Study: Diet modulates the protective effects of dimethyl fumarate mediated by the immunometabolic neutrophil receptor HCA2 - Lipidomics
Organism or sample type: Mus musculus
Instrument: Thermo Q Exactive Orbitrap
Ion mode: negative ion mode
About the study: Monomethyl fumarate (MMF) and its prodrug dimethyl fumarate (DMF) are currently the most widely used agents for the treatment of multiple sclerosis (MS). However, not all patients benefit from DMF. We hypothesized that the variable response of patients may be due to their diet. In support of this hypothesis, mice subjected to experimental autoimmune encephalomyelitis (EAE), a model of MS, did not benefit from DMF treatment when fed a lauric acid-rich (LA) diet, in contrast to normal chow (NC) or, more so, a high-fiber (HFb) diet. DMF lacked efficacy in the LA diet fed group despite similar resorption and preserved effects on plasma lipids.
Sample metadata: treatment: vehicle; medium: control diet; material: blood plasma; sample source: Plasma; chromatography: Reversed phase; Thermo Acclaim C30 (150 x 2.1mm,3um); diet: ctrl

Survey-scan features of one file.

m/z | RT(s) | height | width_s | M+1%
907.5344 | 456 | 5.4e5 | 14 | 50
1140.4800 | 456 | 3.6e5 | 14 | 58
705.5552 | 456 | 2.6e5 | 14 | -
1208.4684 | 456 | 1.9e5 | 14 | -
834.5667 | 456 | 1.2e5 | 10 | -
833.5627 | 456 | 9.3e4 | 16 | -
994.4786 | 456 | 9.0e4 | 10 | -
1599.0690 | 456 | 8.5e4 | 10 | -
1062.4664 | 456 | 6.7e4 | 10 | 87
1271.7464 | 459 | 6.1e5 | 12 | 70
1556.0879 | 459 | 5.1e5 | 15 | 125
1692.0645 | 459 | 3.7e5 | 15 | 105
844.5701 | 459 | 3.2e5 | 20 | 54
1489.0939 | 459 | 2.5e5 | 12 | -
1760.0545 | 459 | 2.1e5 | 15 | 116
904.5307 | 459 | 1.9e5 | 14 | -
1947.0382 | 459 | 1.9e5 | 15 | -
878.5877 | 459 | 1.6e5 | 12 | -
1828.0402 | 459 | 1.5e5 | 15 | 121
777.5343 | 459 | 1.5e5 | 19 | -
1896.0249 | 459 | 1.1e5 | 19 | 125
736.4916 | 462 | 7.4e5 | 13 | 58
1742.0701 | 462 | 7.3e5 | 27 | 102
1724.1070 | 462 | 6.4e5 | 17 | 108
900.5759 | 462 | 5.7e5 | 18 | 76
1122.5099 | 462 | 4.7e5 | 13 | 60
1792.0960 | 462 | 4.4e5 | 13 | -
1810.0670 | 462 | 4.3e5 | 13 | 94
894.5858 | 462 | 4.2e5 | 13 | 52
1624.0765 | 462 | 3.6e5 | 15 | 141
1878.0512 | 462 | 2.9e5 | 13 | 103
807.5015 | 462 | 2.8e5 | 15 | 71
840.5301 | 462 | 2.8e5 | 13 | 78
1860.0771 | 462 | 2.8e5 | 14 | -
1190.4953 | 462 | 2.6e5 | 15 | -
2548.6079 | 462 | 2.2e5 | 24 | 66
867.5490 | 462 | 2.0e5 | 16 | -
800.6224 | 462 | 1.8e5 | 12 | -
1258.4832 | 462 | 1.5e5 | 13 | -
1064.4766 | 462 | 1.5e5 | 13 | -
2565.5856 | 462 | 1.3e5 | 27 | -
800.4824 | 462 | 1.2e5 | 12 | -
362.1663 | 462 | 8.8e4 | 48 | -
998.4902 | 462 | 8.7e4 | 12 | -
796.5132 | 466 | 7.7e5 | 18 | 46
1448.8263 | 466 | 2.6e5 | 12 | 86
1698.0956 | 466 | 2.5e5 | 13 | -
1648.0784 | 466 | 2.1e5 | 20 | 102
996.4888 | 466 | 1.5e5 | 15 | -
1784.0565 | 466 | 1.3e5 | 17 | 126
1834.0617 | 466 | 1.2e5 | 15 | -
962.5708 | 466 | 1.1e5 | 13 | -
1852.0433 | 466 | 9.1e4 | 17 | -
1731.0667 | 469 | 6.0e5 | 21 | 96
960.5193 | 469 | 5.4e5 | 15 | -
1799.0533 | 469 | 4.9e5 | 18 | 86
1681.0478 | 469 | 4.8e5 | 11 | 112
1749.0380 | 469 | 3.5e5 | 11 | 98
1630.1047 | 469 | 3.4e5 | 18 | 96
1774.0396 | 469 | 3.3e5 | 18 | -
1868.0380 | 469 | 2.8e5 | 15 | -
1580.0879 | 469 | 2.7e5 | 18 | 97
1766.0770 | 469 | 1.8e5 | 18 | 103
832.5132 | 469 | 1.7e5 | 12 | -
2681.5550 | 469 | 1.6e5 | 14 | -
829.5239 | 469 | 1.2e5 | 11 | -
2472.5861 | 469 | 1.1e5 | 21 | -
1740.0284 | 472 | 6.8e5 | 8 | 33
1637.0608 | 472 | 6.5e5 | 11 | 95
703.5397 | 472 | 6.4e5 | 24 | 47
602.4826 | 472 | 4.5e5 | 11 | -
1129.4692 | 472 | 4.4e5 | 11 | -
1706.0510 | 472 | 3.9e5 | 8 | -
1808.0162 | 472 | 3.9e5 | 11 | -
771.5188 | 472 | 3.3e5 | 14 | -
2521.5840 | 472 | 3.3e5 | 18 | 91
915.4790 | 472 | 2.9e5 | 11 | -
939.5214 | 472 | 2.5e5 | 15 | -
2588.5647 | 472 | 2.3e5 | 11 | -
2649.5741 | 472 | 1.9e5 | 18 | -
2487.6036 | 472 | 1.9e5 | 11 | 186
2657.5606 | 472 | 1.7e5 | 21 | 91
1877.0057 | 472 | 1.2e5 | 21 | -
1007.5109 | 472 | 1.2e5 | 23 | -
942.4949 | 472 | 1.2e5 | 11 | -
2690.5404 | 472 | 1.2e5 | 28 | -
2692.5572 | 472 | 1.2e5 | 25 | -
2614.5790 | 472 | 9.8e4 | 18 | 154
1775.0495 | 474 | 7.1e5 | 11 | 104
1632.1177 | 474 | 5.8e5 | 15 | 98
2519.5718 | 474 | 3.5e5 | 11 | -
1843.0364 | 474 | 3.4e5 | 15 | -
718.4823 | 474 | 3.3e5 | 11 | -
1912.0368 | 474 | 2.6e5 | 14 | -
2590.5689 | 474 | 2.3e5 | 27 | 45
2497.5861 | 474 | 2.0e5 | 17 | 142
2624.5734 | 474 | 2.0e5 | 18 | 128
2555.5871 | 474 | 1.8e5 | 11 | 159
1786.0684 | 474 | 1.7e5 | 34 | 116
2444.6314 | 474 | 1.4e5 | 15 | 118
2606.5742 | 474 | 1.2e5 | 18 | 92
2663.5968 | 474 | 1.2e5 | 23 | -
2700.5435 | 474 | 1.2e5 | 27 | -
2718.5601 | 474 | 1.2e5 | 31 | -
2609.5761 | 474 | 1.1e5 | 37 | -
2638.5836 | 474 | 1.1e5 | 17 | -
2683.5576 | 474 | 1.0e5 | 18 | -
2761.5441 | 474 | 9.2e4 | 34 | -
816.5310 | 477 | 5.9e5 | 15 | 40
1801.0677 | 477 | 4.8e5 | 21 | 93
2457.6504 | 477 | 4.0e5 | 12 | -
2420.6230 | 477 | 3.9e5 | 15 | 154
712.4929 | 477 | 3.5e5 | 15 | -
2514.6278 | 477 | 3.3e5 | 12 | 116
843.5495 | 477 | 3.2e5 | 15 | -
1765.0369 | 477 | 2.7e5 | 12 | -
908.5641 | 477 | 2.6e5 | 13 | -
1700.1088 | 477 | 2.3e5 | 28 | 140
2546.5815 | 477 | 2.2e5 | 24 | 115
2582.6105 | 477 | 1.8e5 | 12 | 141
2364.6509 | 477 | 1.7e5 | 25 | -
2604.5914 | 477 | 1.5e5 | 21 | -
938.5743 | 477 | 1.4e5 | 16 | 68
2571.5940 | 477 | 1.3e5 | 17 | 116
1109.6938 | 477 | 1.2e5 | 12 | -
2674.5672 | 477 | 1.2e5 | 25 | 116
2580.5842 | 477 | 1.1e5 | 17 | -
2628.5812 | 477 | 9.7e4 | 24 | -
1725.0491 | 477 | 9.0e4 | 22 | -
1757.0786 | 477 | 7.8e4 | 21 | -
1733.0792 | 480 | 7.6e5 | 15 | 97
1582.1029 | 480 | 7.5e5 | 18 | 98
1019.5096 | 480 | 6.2e5 | 16 | 56
1098.5107 | 480 | 4.7e5 | 24 | 57
1812.0830 | 480 | 4.5e5 | 15 | 107
752.5217 | 480 | 4.2e5 | 13 | 41
1650.0920 | 480 | 4.2e5 | 18 | 109
1087.4974 | 480 | 3.4e5 | 19 | 48
1768.0886 | 480 | 2.6e5 | 21 | 124
1880.0649 | 480 | 2.3e5 | 33 | 105
1595.1078 | 480 | 2.1e5 | 10 | -
1869.0494 | 480 | 2.0e5 | 27 | 145
880.5326 | 480 | 1.9e5 | 13 | -
2601.5854 | 480 | 1.5e5 | 15 | -
2593.6051 | 480 | 1.5e5 | 13 | 138
1790.0566 | 480 | 1.4e5 | 13 | -
1155.4832 | 480 | 1.3e5 | 19 | -
2532.5970 | 480 | 1.3e5 | 15 | 122
2396.6233 | 480 | 1.3e5 | 15 | -
830.4959 | 480 | 1.3e5 | 19 | -
1044.5390 | 480 | 1.2e5 | 22 | -
976.5501 | 480 | 1.2e5 | 22 | -
1938.0337 | 480 | 1.2e5 | 27 | -
2669.5555 | 480 | 1.2e5 | 24 | -
1948.0464 | 480 | 1.1e5 | 33 | 85
911.5352 | 480 | 1.0e5 | 13 | -
2530.5969 | 480 | 9.8e4 | 12 | -
1006.5625 | 480 | 9.4e4 | 22 | -
1683.0631 | 483 | 7.0e5 | 13 | -
1719.0650 | 483 | 4.9e5 | 21 | 48
1751.0536 | 483 | 4.4e5 | 19 | 96
1685.0706 | 483 | 3.4e5 | 10 | -
1819.0355 | 483 | 2.8e5 | 21 | 83
972.4913 | 483 | 1.9e5 | 16 | -
1040.4806 | 483 | 1.7e5 | 13 | -
1589.0629 | 483 | 1.7e5 | 13 | 112
1657.0465 | 483 | 1.6e5 | 13 | -
405.1890 | 483 | 1.6e5 | 50 | -
1887.0250 | 483 | 1.4e5 | 16 | -
1754.0584 | 483 | 1.3e5 | 16 | -
744.4989 | 483 | 1.1e5 | 16 | -
762.5743 | 487 | 6.7e5 | 13 | -
1037.4808 | 487 | 4.5e5 | 13 | 53
1166.4975 | 487 | 2.5e5 | 22 | 52
1105.4682 | 487 | 2.4e5 | 13 | -
926.5928 | 487 | 1.6e5 | 19 | 55
1670.0541 | 487 | 1.3e5 | 12 | 85
1694.0632 | 487 | 9.3e4 | 16 | 109
1234.4848 | 490 | 1.4e5 | 16 | -
918.4973 | 490 | 9.6e4 | 12 | -
995.5106 | 493 | 5.1e5 | 12 | -
1004.5084 | 493 | 4.7e5 | 13 | -
909.5509 | 493 | 3.3e5 | 13 | -
804.5193 | 493 | 2.7e5 | 23 | 62
778.5409 | 493 | 2.0e5 | 13 | 44
1221.7817 | 496 | 5.9e5 | 12 | -
860.5791 | 496 | 4.1e5 | 13 | -
784.5509 | 496 | 1.9e5 | 25 | -
758.5352 | 496 | 1.3e5 | 13 | -
915.5220 | 496 | 1.1e5 | 20 | -
1674.1025 | 500 | 4.3e5 | 22 | 103
712.4934 | 500 | 3.5e5 | 18 | -
1757.0881 | 500 | 2.4e5 | 25 | -
1545.0848 | 500 | 1.8e5 | 12 | -
1606.1048 | 503 | 7.0e5 | 12 | 103
1632.1202 | 503 | 6.8e5 | 19 | 109
1594.1036 | 503 | 6.6e5 | 12 | 108
1620.1198 | 503 | 6.0e5 | 21 | -
2494.6489 | 503 | 3.5e5 | 15 | 127
2439.6707 | 503 | 2.8e5 | 11 | 119
